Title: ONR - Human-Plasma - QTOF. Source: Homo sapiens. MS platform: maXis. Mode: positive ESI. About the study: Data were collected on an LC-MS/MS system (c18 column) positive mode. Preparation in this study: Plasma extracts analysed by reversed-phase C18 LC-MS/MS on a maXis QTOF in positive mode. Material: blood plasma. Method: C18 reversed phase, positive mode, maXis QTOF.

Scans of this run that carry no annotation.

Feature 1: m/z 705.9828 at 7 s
- ++++ [above 50% of base peak]: 644.0101
- +++ [20-50%]: 705.9808 / 602.0249
- ++ [5-20%]: 645.0077

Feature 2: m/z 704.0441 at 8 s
- ++++ [above 50% of base peak]: 644.0109
- ++ [5-20%]: 602.0233 / 645.0164

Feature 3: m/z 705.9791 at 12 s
- ++++ [above 50% of base peak]: 705.9839 / 214.9167 / 602.0212 / 344.8746 / 474.8345
- +++ [20-50%]: 232.9290 / 492.8421 / 380.8958 / 250.9392 / 362.8855 / 510.8562 / 644.0095 / 604.7885
- ++ [5-20%]: 476.8618 / 685.9778 / 622.7968 / 350.8867 / 458.8529 / 603.0219 / 582.0214 / 478.8231 / 220.9361 / 300.9121 / 690.0130 / 288.9181 / 345.8751 / 448.8332 / 588.8185 / 318.8757 / 444.8751 / 398.9079 / 462.8866 / 482.8173 / 90.9787 / 583.0221 / 84.9604

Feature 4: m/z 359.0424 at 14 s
- ++++ [above 50% of base peak]: 269.0475 / 359.0430
- +++ [20-50%]: 301.0370 / 199.9898 / 204.0231 / 132.0026 / 255.0327
- ++ [5-20%]: 257.0467 / 146.0185 / 270.0513 / 126.9738 / 315.0534 / 226.0048 / 112.8957 / 243.0324 / 175.0440 / 138.0522
- + [below 5%]: 160.0328 / 134.0186 / 189.0615

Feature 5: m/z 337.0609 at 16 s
- ++++ [above 50% of base peak]: 337.0611 / 279.0558 / 204.0233 / 132.0026
- +++ [20-50%]: 203.0759 / 146.0182 / 178.0077 / 175.0445 / 233.0502
- ++ [5-20%]: 160.0330 / 261.0468 / 138.0518 / 221.0497 / 217.0543 / 247.0637 / 235.0660 / 280.0583 / 189.0606 / 221.0857 / 103.9842 / 134.0189 / 205.0260
- + [below 5%]: 164.0296 / 204.0801 / 174.0137 / 190.0081 / 177.0601 / 293.0699 / 203.0406 / 187.0445

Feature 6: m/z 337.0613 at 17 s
- ++++ [above 50% of base peak]: 337.0610 / 279.0555 / 204.0236 / 132.0021
- +++ [20-50%]: 146.0177 / 203.0760 / 178.0082 / 175.0453 / 233.0494
- ++ [5-20%]: 221.0508 / 160.0345 / 217.0559 / 261.0437 / 189.0601 / 138.0529 / 247.0649 / 235.0665 / 280.0580 / 182.0402 / 205.0278 / 164.0291
- + [below 5%]: 133.0076 / 103.9855 / 190.0092 / 317.0532 / 221.0871 / 293.0677 / 289.0601 / 203.0379 / 134.0181

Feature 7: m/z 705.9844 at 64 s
- ++++ [above 50% of base peak]: 644.0103
- +++ [20-50%]: 705.9808
- ++ [5-20%]: 602.0202 / 645.0121 / 622.0342
- + [below 5%]: 685.9684

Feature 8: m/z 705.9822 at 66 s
- ++++ [above 50% of base peak]: 644.0091
- +++ [20-50%]: 705.9870
- ++ [5-20%]: 602.0241 / 645.0089 / 622.0319

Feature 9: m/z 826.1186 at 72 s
- ++++ [above 50% of base peak]: 622.0284
- +++ [20-50%]: 188.0699
- ++ [5-20%]: 623.0332 / 205.0970
- + [below 5%]: 189.0736

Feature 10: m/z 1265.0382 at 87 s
- ++++ [above 50% of base peak]: 644.0099
- +++ [20-50%]: 175.0335 / 645.0116
- + [below 5%]: 135.0033

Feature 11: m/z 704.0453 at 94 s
- ++++ [above 50% of base peak]: 644.0096
- ++ [5-20%]: 645.0084 / 602.0251 / 622.0229

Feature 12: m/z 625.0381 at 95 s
- ++++ [above 50% of base peak]: 622.0288
- ++ [5-20%]: 623.0318 / 540.0059
- + [below 5%]: 477.9899

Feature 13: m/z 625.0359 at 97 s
- ++++ [above 50% of base peak]: 622.0286
- ++ [5-20%]: 623.0320 / 540.0061
- + [below 5%]: 477.9891

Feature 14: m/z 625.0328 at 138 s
- ++++ [above 50% of base peak]: 622.0292
- ++ [5-20%]: 623.0320 / 540.0063
- + [below 5%]: 477.9886

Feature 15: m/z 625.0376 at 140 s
- ++++ [above 50% of base peak]: 622.0290
- ++ [5-20%]: 623.0322 / 540.0061
- + [below 5%]: 477.9899

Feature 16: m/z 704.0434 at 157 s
- ++++ [above 50% of base peak]: 644.0087
- ++ [5-20%]: 645.0104 / 602.0218 / 582.0110

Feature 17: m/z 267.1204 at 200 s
- ++++ [above 50% of base peak]: 195.0908
- ++ [5-20%]: 196.0932 / 92.0478

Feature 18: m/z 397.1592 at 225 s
- ++++ [above 50% of base peak]: 397.1591
- ++ [5-20%]: 361.1828
- + [below 5%]: 362.1891 / 133.9682

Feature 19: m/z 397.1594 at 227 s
- ++++ [above 50% of base peak]: 397.1588
- ++ [5-20%]: 361.1809
- + [below 5%]: 234.1502 / 115.9596 / 221.0197 / 206.1544

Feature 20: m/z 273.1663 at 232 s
- ++++ [above 50% of base peak]: 273.1662
- ++ [5-20%]: 271.1535 / 83.0854
- + [below 5%]: 131.0051

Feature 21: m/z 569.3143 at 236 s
- ++++ [above 50% of base peak]: 569.3156
- + [below 5%]: 410.5101

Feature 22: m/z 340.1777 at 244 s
- ++++ [above 50% of base peak]: 238.1096 / 195.0977

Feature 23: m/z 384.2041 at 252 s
- ++++ [above 50% of base peak]: 384.2030
- ++ [5-20%]: 313.2060 / 243.1203 / 381.2001 / 89.0584 / 295.1992 / 331.2234

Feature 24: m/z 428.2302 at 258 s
- ++++ [above 50% of base peak]: 428.2298
- + [below 5%]: 425.2192 / 87.0456 / 425.7350 / 426.2425 / 89.0584

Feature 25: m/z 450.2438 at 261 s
- ++++ [above 50% of base peak]: 450.2444
- ++ [5-20%]: 447.2370
- + [below 5%]: 240.1167 / 133.0840 / 89.0581 / 289.2013 / 447.7361 / 140.0677 / 277.1003 / 338.1581

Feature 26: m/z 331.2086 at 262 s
- ++++ [above 50% of base peak]: 331.2082
- ++ [5-20%]: 255.1108 / 227.1161 / 329.1937
- + [below 5%]: 256.1154 / 83.0862 / 240.0866 / 213.1011 / 283.1083 / 227.0816 / 127.0354 / 257.1421 / 237.1021

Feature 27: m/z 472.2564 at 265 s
- ++++ [above 50% of base peak]: 472.2558
- + [below 5%]: 142.9375 / 469.2482 / 470.2652 / 177.1113 / 447.7425 / 240.1092 / 327.1461 / 433.1574

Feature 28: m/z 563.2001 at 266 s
- ++++ [above 50% of base peak]: 563.1985
- ++ [5-20%]: 527.2200 / 389.2282
- + [below 5%]: 491.2421 / 560.7778 / 307.0406 / 331.2197

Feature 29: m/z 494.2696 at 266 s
- ++++ [above 50% of base peak]: 494.2694
- ++ [5-20%]: 491.1628 / 320.1297
- + [below 5%]: 492.2933 / 491.7589 / 321.1342 / 491.2655 / 492.1637 / 133.0846 / 144.0733 / 332.2228 / 455.1965 / 202.0583 / 235.0401 / 203.0202 / 315.1552 / 350.2326 / 164.9178 / 492.7665 / 354.1922 / 454.1796 / 193.0310 / 189.0413 / 190.1231 / 243.1149 / 322.1360 / 319.0902 / 141.0186 / 362.1490

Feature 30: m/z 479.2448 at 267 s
- ++++ [above 50% of base peak]: 479.2437 / 89.0600
- +++ [20-50%]: 332.2247 / 111.0426 / 350.2381 / 286.2140 / 477.2223 / 361.1234

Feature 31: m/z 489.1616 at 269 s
- ++++ [above 50% of base peak]: 489.1609
- ++ [5-20%]: 453.1858 / 367.0377 / 385.0440 / 103.0389 / 349.0252 / 333.0627 / 133.0842 / 355.0448
- + [below 5%]: 351.0237 / 144.0762 / 386.0542 / 350.0264 / 311.0813 / 487.2212 / 455.1759 / 389.0404

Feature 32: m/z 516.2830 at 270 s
- ++++ [above 50% of base peak]: 516.2818
- + [below 5%]: 513.2789 / 89.0575 / 177.1091 / 514.2675 / 324.2273 / 333.0652 / 513.7722

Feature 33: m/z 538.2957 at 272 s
- ++++ [above 50% of base peak]: 538.2957
- + [below 5%]: 535.2889 / 363.2485 / 535.7866 / 89.0599 / 520.3002

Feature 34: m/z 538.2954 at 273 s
- ++++ [above 50% of base peak]: 538.2955
- ++ [5-20%]: 363.2480 / 535.2939
- + [below 5%]: 144.0750 / 536.2846 / 345.2475 / 439.1319 / 535.7895 / 177.1134 / 250.1837

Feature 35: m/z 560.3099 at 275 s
- ++++ [above 50% of base peak]: 560.3071
- + [below 5%]: 557.2968 / 133.0882 / 387.2161 / 144.0793 / 259.0860 / 199.0165 / 557.8036 / 558.3004 / 177.1085

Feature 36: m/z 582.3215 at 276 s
- ++++ [above 50% of base peak]: 582.3212
- + [below 5%]: 166.0880 / 579.3231 / 133.0845 / 144.0748 / 579.8202 / 580.3149 / 188.1033 / 558.0076 / 177.1240 / 89.0594

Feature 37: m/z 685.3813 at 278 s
- ++++ [above 50% of base peak]: 685.3794
- ++ [5-20%]: 683.3673

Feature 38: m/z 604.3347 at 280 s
- ++++ [above 50% of base peak]: 604.3344
- ++ [5-20%]: 89.0594 / 124.0796 / 133.0847
- + [below 5%]: 317.0336

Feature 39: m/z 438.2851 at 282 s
- ++++ [above 50% of base peak]: 438.2862 / 274.2173
- +++ [20-50%]: 275.2219
- ++ [5-20%]: 292.2313 / 418.2516
- + [below 5%]: 233.0754 / 272.2046

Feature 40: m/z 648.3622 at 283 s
- ++++ [above 50% of base peak]: 648.3611
- + [below 5%]: 144.0750 / 645.8595
